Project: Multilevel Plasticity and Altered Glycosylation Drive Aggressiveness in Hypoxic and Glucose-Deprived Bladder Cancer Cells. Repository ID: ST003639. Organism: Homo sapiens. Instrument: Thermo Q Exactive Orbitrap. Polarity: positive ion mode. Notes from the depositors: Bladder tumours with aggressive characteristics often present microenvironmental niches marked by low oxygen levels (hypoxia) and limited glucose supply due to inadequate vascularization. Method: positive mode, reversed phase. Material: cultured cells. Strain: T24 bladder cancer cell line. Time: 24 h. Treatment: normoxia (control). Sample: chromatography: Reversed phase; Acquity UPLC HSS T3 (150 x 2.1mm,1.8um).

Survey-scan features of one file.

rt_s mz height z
678 174.0915 6.2e4 -
679 540.4312 1.5e5 -
679 511.4509 9.1e4 -
679 180.0640 6.8e4 -
679 516.4558 5.4e4 -
681 565.4428 2.5e5 -
681 474.4090 9.7e4 -
681 456.3621 6.8e4 -
681 139.9877 6.6e4 -
681 156.9907 5.7e4 -
681 123.0554 5.3e4 -
681 170.1539 5.0e4 -
683 1025.9085 6.1e4 -
685 494.5015 7.1e4 -
685 85.0848 6.9e4 -
685 291.2527 5.9e4 -
685 553.4991 5.2e4 -
685 562.5346 5.0e4 -
686 72.0451 8.0e4 -
686 165.1135 5.0e4 -
687 195.0652 6.2e4 -
687 536.5399 4.5e4 -
689 134.0967 7.4e4 -
689 435.3813 5.6e4 -
690 135.9799 3.5e5 -
690 165.0562 9.4e4 -
690 612.5033 5.4e4 -
690 121.0650 5.0e4 -
690 186.2216 5.0e4 -
691 123.0918 1.6e5 -
691 550.5350 5.9e4 -
693 429.3722 1.1e5 -
693 1047.8909 6.3e4 -
693 308.2792 6.0e4 -
693 486.4093 5.4e4 -
693 81.0177 5.2e4 -
693 124.0760 4.6e4 -
694 250.9876 6.3e4 -
694 194.0799 5.7e4 -
694 463.4127 4.8e4 -
694 423.3814 4.3e4 -
695 136.0387 2.0e5 -
695 249.1847 1.0e5 -
695 180.0639 5.4e4 -
695 421.3655 4.5e4 -
697 585.5043 5.1e4 -
698 708.5093 1.6e5 -
698 762.5554 1.1e5 1
698 582.4754 6.2e4 -
699 427.3779 2.2e5 1
699 444.4044 1.1e5 -
699 616.5098 4.3e4 -
701 98.0718 2.5e5 -
701 702.5607 5.7e4 -
701 600.4799 4.0e4 -
702 336.3255 1.4e5 -
703 90.0919 4.3e4 -
703 457.4594 4.2e4 -
705 136.0049 2.2e5 -
705 779.5456 8.1e4 -
705 174.0918 5.7e4 -
705 776.5327 5.5e4 -
705 574.5396 5.1e4 -
705 216.1745 4.5e4 -
705 451.4127 4.4e4 -
705 130.1642 4.2e4 -
706 443.4437 4.5e4 -
707 136.0649 3.1e5 -
709 666.4618 1.7e5 -
709 524.4529 8.9e4 -
709 469.4600 5.1e4 -
710 175.0813 4.2e4 -
710 398.3775 3.7e4 -
712 747.5705 9.9e4 -
713 135.9781 3.0e5 -
713 812.4809 1.5e5 1
713 663.5109 5.0e4 -
714 75.6084 1.2e5 -
714 535.3971 5.5e4 -
714 75.1005 4.7e4 -
714 575.5396 4.5e4 -
714 151.1118 4.4e4 -
716 442.3469 5.3e4 -
716 85.0848 4.3e4 -
717 73.7166 3.0e5 -
717 73.7154 2.0e5 -
717 836.5705 1.5e5 1
717 73.8281 1.4e5 -
717 73.8270 9.6e4 -
717 75.6073 7.4e4 -
717 557.5142 4.5e4 -
718 75.7199 5.1e4 -
718 176.1351 5.0e4 -
718 813.6166 4.8e4 -
720 685.4337 3.1e5 -
720 701.4072 1.0e5 -
720 558.5235 5.4e4 -
720 769.5910 5.0e4 -
720 433.3661 4.6e4 -
720 465.4657 4.5e4 -
